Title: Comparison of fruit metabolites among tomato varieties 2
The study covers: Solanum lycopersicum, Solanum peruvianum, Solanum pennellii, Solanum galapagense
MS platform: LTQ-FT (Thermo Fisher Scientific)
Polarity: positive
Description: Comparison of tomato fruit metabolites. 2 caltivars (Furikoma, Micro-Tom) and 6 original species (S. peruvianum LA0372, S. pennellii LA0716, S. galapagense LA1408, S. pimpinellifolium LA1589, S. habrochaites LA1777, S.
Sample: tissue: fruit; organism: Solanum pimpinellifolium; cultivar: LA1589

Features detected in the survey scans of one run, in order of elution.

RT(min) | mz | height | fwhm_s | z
6.15 | 611.278 | 1.2e4 | 39 | -
6.21 | 650.209 | 2.4e4 | 10 | -
6.24 | 464.143 | 5.8e4 | 11 | -
6.24 | 284.080 | 5.2e4 | 11 | -
6.24 | 310.113 | 4.8e4 | 10 | -
6.24 | 811.272 | 4.0e4 | 10 | -
6.24 | 814.283 | 2.5e4 | 11 | -
6.24 | 505.169 | 1.9e4 | 13 | -
6.24 | 378.031 | 1.8e4 | 14 | -
6.27 | 381.080 | 7.2e4 | 6 | -
6.27 | 391.145 | 5.8e4 | 8 | -
6.27 | 487.159 | 3.9e4 | 19 | -
6.27 | 361.134 | 3.5e4 | 11 | -
6.27 | 325.101 | 2.8e4 | 5 | -
6.27 | 385.171 | 2.6e4 | 11 | -
6.29 | 234.097 | 6.8e4 | 7 | -
6.29 | 222.097 | 3.7e4 | 7 | -
6.29 | 377.041 | 2.7e4 | 13 | -
6.29 | 667.217 | 1.9e4 | 11 | -
6.32 | 517.176 | 2.5e4 | 13 | -
6.35 | 446.186 | 7.3e4 | 7 | -
6.35 | 249.206 | 3.7e4 | 8 | -
6.35 | 315.128 | 2.9e4 | 7 | -
6.35 | 168.065 | 1.7e4 | 10 | -
6.35 | 394.317 | 1.5e4 | 10 | -
6.38 | 380.032 | 6.6e4 | 15 | -
6.38 | 219.026 | 3.7e4 | 10 | -
6.44 | 446.186 | 6.8e4 | 5 | -
6.44 | 441.100 | 2.5e4 | 12 | -
6.44 | 981.473 | 2.3e4 | 12 | -
6.44 | 476.160 | 2.0e4 | 6 | -
6.44 | 378.039 | 1.7e4 | 30 | -
6.44 | 810.396 | 1.7e4 | 8 | -
6.46 | 249.206 | 4.5e4 | 6 | -
6.49 | 364.269 | 4.8e4 | 6 | -
6.51 | 1174.403 | 3.9e4 | 10 | -
6.51 | 523.186 | 3.4e4 | 15 | -
6.51 | 458.174 | 2.4e4 | 13 | -
6.54 | 1142.414 | 7.4e4 | 7 | -
6.54 | 1369.463 | 5.0e4 | 7 | -
6.54 | 847.289 | 3.1e4 | 8 | -
6.57 | 843.280 | 5.1e4 | 10 | -
6.57 | 378.028 | 2.3e4 | 12 | -
6.60 | 702.264 | 6.0e4 | 16 | -
6.60 | 159.051 | 4.3e4 | 8 | -
6.60 | 200.078 | 4.1e4 | 9 | -
6.63 | 1044.378 | 3.7e4 | 12 | -
6.63 | 981.972 | 1.6e4 | 21 | -
6.63 | 609.257 | 1.1e4 | 13 | -
6.66 | 324.059 | 2.7e4 | 12 | -
6.66 | 381.074 | 1.0e4 | 10 | -
6.68 | 746.325 | 3.3e4 | 8 | -
6.68 | 515.082 | 2.7e4 | 10 | -
6.68 | 610.216 | 2.2e4 | 8 | -
6.71 | 513.085 | 2.7e4 | 10 | -
6.74 | 839.231 | 7.9e4 | 7 | -
6.74 | 249.206 | 4.4e4 | 17 | -
6.74 | 223.081 | 3.0e4 | 7 | -
6.74 | 810.876 | 9.1e3 | 19 | -
6.76 | 295.102 | 4.7e4 | 8 | -
6.79 | 522.202 | 8.4e4 | 9 | -
6.79 | 343.123 | 7.1e4 | 9 | -
6.79 | 652.229 | 4.4e4 | 9 | -
6.79 | 543.122 | 2.0e4 | 7 | -
6.82 | 351.069 | 3.9e4 | 9 | -
6.82 | 330.139 | 2.8e4 | 9 | -
6.85 | 263.087 | 1.7e4 | 13 | -
6.85 | 198.185 | 1.2e4 | 9 | -
6.89 | 1027.380 | 3.8e4 | 7 | -
6.89 | 294.264 | 2.5e4 | 14 | -
6.89 | 263.016 | 1.7e4 | 13 | -
6.89 | 235.182 | 1.6e4 | 11 | -
6.92 | 175.108 | 4.4e4 | 7 | -
6.92 | 640.211 | 1.8e4 | 7 | -
6.92 | 266.232 | 1.7e4 | 13 | -
6.95 | 469.353 | 1.8e4 | 9 | -
6.95 | 207.159 | 1.2e4 | 14 | -
6.98 | 325.043 | 6.9e4 | 8 | -
6.98 | 376.042 | 2.2e4 | 18 | -
7.00 | 277.100 | 4.8e4 | 8 | -
7.02 | 672.106 | 6.9e4 | 6 | -
7.02 | 324.059 | 6.0e4 | 9 | -
7.02 | 258.108 | 4.1e4 | 11 | -
7.04 | 364.065 | 7.3e4 | 6 | -
7.04 | 655.152 | 7.0e4 | 6 | -
7.04 | 308.095 | 2.9e4 | 9 | -
7.07 | 159.113 | 4.1e4 | 7 | -
7.10 | 308.085 | 7.0e4 | 11 | -
7.27 | 256.129 | 1.5e4 | 15 | -
7.33 | 257.113 | 2.3e4 | 12 | -
7.33 | 364.064 | 7.6e3 | 8 | -
7.36 | 250.038 | 2.6e4 | 10 | -
7.36 | 207.159 | 1.5e4 | 51 | -
7.39 | 382.029 | 1.0e4 | 8 | -
7.41 | 321.092 | 1.5e4 | 16 | -
7.50 | 308.091 | 4.4e4 | 8 | -
7.50 | 340.123 | 1.2e4 | 22 | -
7.52 | 189.069 | 2.4e4 | 10 | -
7.52 | 1118.715 | 1.5e4 | 35 | -
7.55 | 274.092 | 2.0e4 | 18 | -
